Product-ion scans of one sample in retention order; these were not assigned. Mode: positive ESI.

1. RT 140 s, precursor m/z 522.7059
minor [0-10%]: 258.1075; 339.2801; 487.4237; 487.4424; 504.3313; 504.4264; 505.4064. moderate [10-50%]: 104.1069; 124.9989; 504.3599. major [50-100%]: 184.0732.

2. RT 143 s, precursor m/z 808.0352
moderate [10-50%]: 487.2830; 808.0372. major [50-100%]: 546.3550.

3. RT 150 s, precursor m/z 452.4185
minor [0-10%]: 177.1119. moderate [10-50%]: 89.0604; 133.0855. major [50-100%]: 239.1486; 435.3680.

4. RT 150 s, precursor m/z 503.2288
minor [0-10%]: 175.0155; 377.0634; 377.1265. moderate [10-50%]: 147.0176; 433.1444. major [50-100%]: 321.0293; 377.0928; 503.2310.

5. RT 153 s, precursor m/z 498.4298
minor [0-10%]: 89.0587; 91.0611; 133.0878; 134.0866; 135.0899; 178.1128; 184.0725; 185.0754; 225.1852; 284.1727; 285.1783; 344.9431; 397.2938; 435.3950; 445.3708; 481.3122; 481.4051; 481.4217. moderate [10-50%]: 283.1754; 284.1849; 372.9735. major [50-100%]: 498.4272.

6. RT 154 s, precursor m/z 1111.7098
minor [0-10%]: 475.4005; 637.2935; 655.3387; 659.2925. major [50-100%]: 546.3511.

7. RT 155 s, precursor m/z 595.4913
minor [0-10%]: 185.1181; 317.1214; 391.3640; 403.3551; 435.3326; 535.2964; 542.4920; 578.5080. moderate [10-50%]: 405.3724; 541.4458; 559.4767. major [50-100%]: 560.4722; 577.4822; 595.4869.

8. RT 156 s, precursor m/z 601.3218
moderate [10-50%]: 71.0798; 323.2764. major [50-100%]: 71.0633; 541.3631.

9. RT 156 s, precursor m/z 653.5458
minor [0-10%]: 59.0628; 525.1782; 636.2958. moderate [10-50%]: 581.2440. major [50-100%]: 637.3066; 653.5547.

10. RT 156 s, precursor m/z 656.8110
minor [0-10%]: 527.1847; 581.2428; 582.2476; 638.3159; 640.3143; 654.3332; 656.8113. moderate [10-50%]: 583.2479; 637.3051. major [50-100%]: 639.3148.

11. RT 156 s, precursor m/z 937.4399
moderate [10-50%]: 301.1411. major [50-100%]: 659.2891; 937.4428.

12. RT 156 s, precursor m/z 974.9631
minor [0-10%]: 638.3034. moderate [10-50%]: 581.2435; 654.3353. major [50-100%]: 637.3068; 659.2888; 974.9575.

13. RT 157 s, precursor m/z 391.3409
minor [0-10%]: 177.1111; 279.1680. moderate [10-50%]: 167.0343; 195.1206. major [50-100%]: 149.0229.

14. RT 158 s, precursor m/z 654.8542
minor [0-10%]: 337.0240; 393.0868; 582.2443. moderate [10-50%]: 525.1818; 638.3121. major [50-100%]: 581.2435; 637.3062.

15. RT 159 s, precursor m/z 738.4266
minor [0-10%]: 101.1071; 102.0910; 525.1822; 581.2443. moderate [10-50%]: 102.1281; 637.3104. major [50-100%]: 738.4174.

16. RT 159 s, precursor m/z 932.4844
minor [0-10%]: 932.4877. moderate [10-50%]: 581.2441. major [50-100%]: 637.3052; 654.3340.

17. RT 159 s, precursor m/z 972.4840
moderate [10-50%]: 581.2444; 654.3328; 972.4836. major [50-100%]: 637.3073.

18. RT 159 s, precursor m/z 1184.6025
minor [0-10%]: 397.2043. moderate [10-50%]: 548.3017; 637.3062. major [50-100%]: 531.2764; 1184.6046.

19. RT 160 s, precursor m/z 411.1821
minor [0-10%]: 134.0927; 197.1239; 243.1022; 309.2086; 394.3549. moderate [10-50%]: 133.0648; 310.2108; 393.3823. major [50-100%]: 411.1811.

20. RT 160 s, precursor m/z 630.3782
minor [0-10%]: 100.1110; 119.0846; 235.1445; 237.1634; 263.1208; 362.1091; 509.2751. moderate [10-50%]: 397.1986. major [50-100%]: 531.2780; 630.3818.

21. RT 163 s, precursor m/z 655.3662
minor [0-10%]: 526.1852; 581.2440; 637.3041. moderate [10-50%]: 582.2480. major [50-100%]: 638.3119.

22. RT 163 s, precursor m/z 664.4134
minor [0-10%]: 134.1206; 186.0749; 628.4203. moderate [10-50%]: 554.2572; 608.3826; 629.4813. major [50-100%]: 184.0724.

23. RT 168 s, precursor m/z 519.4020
minor [0-10%]: 59.0638; 294.2186; 303.2314; 475.3652; 501.3935. moderate [10-50%]: 239.1620. major [50-100%]: 519.4003.

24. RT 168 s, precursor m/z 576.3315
minor [0-10%]: 133.0632; 253.1617; 281.1588; 397.2051; 434.1596; 559.3155. moderate [10-50%]: 119.0862; 263.1262. major [50-100%]: 531.2789; 576.3329.

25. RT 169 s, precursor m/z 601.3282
minor [0-10%]: 321.2605; 583.4561. moderate [10-50%]: 71.0613; 541.3546. major [50-100%]: 601.3350.

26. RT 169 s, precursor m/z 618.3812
minor [0-10%]: 86.0739; 338.2395; 339.2465; 411.1823; 531.2914; 560.3658; 616.3873. moderate [10-50%]: 88.1123. major [50-100%]: 618.3745.

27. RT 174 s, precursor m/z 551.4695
minor [0-10%]: 120.0898; 184.0738; 533.4815. moderate [10-50%]: 119.0795; 133.0600; 431.2452; 515.4653; 534.2798. major [50-100%]: 533.4461; 551.4725.

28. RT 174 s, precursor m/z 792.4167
minor [0-10%]: 119.0853; 133.0631; 177.0906; 261.1093; 373.1676; 447.2113; 447.2310; 459.2406; 641.3334; 774.5408; 775.3765; 775.4082. moderate [10-50%]: 507.2378; 641.3079. major [50-100%]: 792.4128.

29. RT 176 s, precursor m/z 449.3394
minor [0-10%]: 88.1122; 303.2335; 431.3422. moderate [10-50%]: 59.0621. major [50-100%]: 449.3431.

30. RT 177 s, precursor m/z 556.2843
minor [0-10%]: 223.0657; 231.0779; 267.0027; 268.9965; 281.0534; 355.0732; 356.0698; 372.1048; 483.1989; 539.1627. moderate [10-50%]: 159.0802; 357.0680; 371.1025; 373.1017. major [50-100%]: 539.2568.

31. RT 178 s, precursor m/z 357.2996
minor [0-10%]: 88.1109. moderate [10-50%]: 197.1238; 265.2520. major [50-100%]: 269.0006; 339.2775; 357.3033.

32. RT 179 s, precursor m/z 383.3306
minor [0-10%]: 322.9960. moderate [10-50%]: 301.1401. major [50-100%]: 383.3346.

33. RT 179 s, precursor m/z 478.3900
minor [0-10%]: 137.1350; 200.2314. major [50-100%]: 88.1120; 478.3941.

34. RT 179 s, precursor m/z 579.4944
minor [0-10%]: 543.4902; 561.4897; 561.5114. moderate [10-50%]: 579.4915. major [50-100%]: 301.1395.

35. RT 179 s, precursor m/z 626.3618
minor [0-10%]: 433.3816; 609.4185. moderate [10-50%]: 88.1155; 167.0695; 433.3628; 591.4561; 609.4854. major [50-100%]: 626.3589.

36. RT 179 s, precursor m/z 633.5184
minor [0-10%]: 59.0719; 119.0826; 353.1992; 383.1687; 436.1598; 436.1851; 498.1495; 546.3006; 616.3669; 616.3914. moderate [10-50%]: 59.0618; 88.1135; 102.1305; 103.0864; 355.2287; 571.1716. major [50-100%]: 633.5169.

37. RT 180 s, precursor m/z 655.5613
minor [0-10%]: 59.0616; 444.3394; 526.1796; 553.2372; 638.4412. moderate [10-50%]: 582.2393. major [50-100%]: 638.3103; 655.5637.

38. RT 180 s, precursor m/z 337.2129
minor [0-10%]: 225.1508. major [50-100%]: 59.0620; 337.2138.

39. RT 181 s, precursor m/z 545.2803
minor [0-10%]: 379.1125. moderate [10-50%]: 183.0419; 229.0026. major [50-100%]: 435.1696; 545.2842.

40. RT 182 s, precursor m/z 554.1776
minor [0-10%]: 207.0299; 297.0747; 419.1835; 420.1775; 503.1185; 537.1555; 537.1724. moderate [10-50%]: 223.0611; 267.0013; 281.0493; 519.1391; 554.1769. major [50-100%]: 355.0713; 371.1027.

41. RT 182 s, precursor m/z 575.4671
minor [0-10%]: 59.0639; 149.0379; 150.0253; 205.0804; 206.0872; 280.1743; 433.1566; 521.4479; 539.4567; 557.4896. moderate [10-50%]: 149.0217; 279.1584; 280.1596; 557.4564. major [50-100%]: 575.4730.

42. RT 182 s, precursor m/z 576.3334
minor [0-10%]: 281.1605; 411.1982; 462.3619. moderate [10-50%]: 119.0875; 280.1645; 397.2123; 558.4665; 576.3261. major [50-100%]: 531.2769.

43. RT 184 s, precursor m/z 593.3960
minor [0-10%]: 59.0629; 279.2380; 363.1652; 363.1786; 403.3738; 419.2279; 424.3645; 475.2827; 522.4526; 540.4529; 557.4548; 558.4875; 574.6201; 575.4689; 584.9160. moderate [10-50%]: 558.4608; 576.4681. major [50-100%]: 593.3945.

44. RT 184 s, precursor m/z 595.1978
minor [0-10%]: 59.0644; 279.2203; 315.2563; 405.3983; 542.4725; 578.2699; 578.4703. moderate [10-50%]: 297.2441; 317.1161; 391.3678; 523.4564; 541.4447; 541.4973; 577.4941; 577.5225; 578.5059. major [50-100%]: 559.4711; 560.4755; 578.4910.

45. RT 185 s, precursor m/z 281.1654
minor [0-10%]: 121.0337; 122.0312; 123.0324; 205.0838; 206.0890; 263.2377. moderate [10-50%]: 207.0868; 281.1621. major [50-100%]: 149.0227; 150.0262; 151.0289.

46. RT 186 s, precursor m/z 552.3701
minor [0-10%]: 133.0653; 415.2379; 534.3774. moderate [10-50%]: 119.0853; 415.2535; 494.2569; 534.4622. major [50-100%]: 184.0757; 535.3464.

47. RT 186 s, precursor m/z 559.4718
minor [0-10%]: 59.0605; 59.0656; 109.0993; 425.1181; 499.1742; 518.3517; 523.4786. major [50-100%]: 559.4749.

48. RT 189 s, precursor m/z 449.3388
minor [0-10%]: 104.9933. moderate [10-50%]: 59.0624; 389.2566; 389.2765; 414.3300. major [50-100%]: 367.2812.

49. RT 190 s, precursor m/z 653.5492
moderate [10-50%]: 295.2336; 401.3000; 593.3710; 593.4432; 612.5016. major [50-100%]: 59.0635; 593.4067; 637.2904.

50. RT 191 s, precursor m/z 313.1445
minor [0-10%]: 181.0812. moderate [10-50%]: 205.0836; 205.0943; 239.0704. major [50-100%]: 91.0533; 149.0220; 313.1449.

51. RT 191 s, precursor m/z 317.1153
minor [0-10%]: 79.0524; 84.0800; 109.1042; 123.1153; 181.1572; 193.1536; 258.2379; 263.2394; 281.2650. moderate [10-50%]: 281.2425. major [50-100%]: 317.1117.

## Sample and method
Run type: pooled QC
Study: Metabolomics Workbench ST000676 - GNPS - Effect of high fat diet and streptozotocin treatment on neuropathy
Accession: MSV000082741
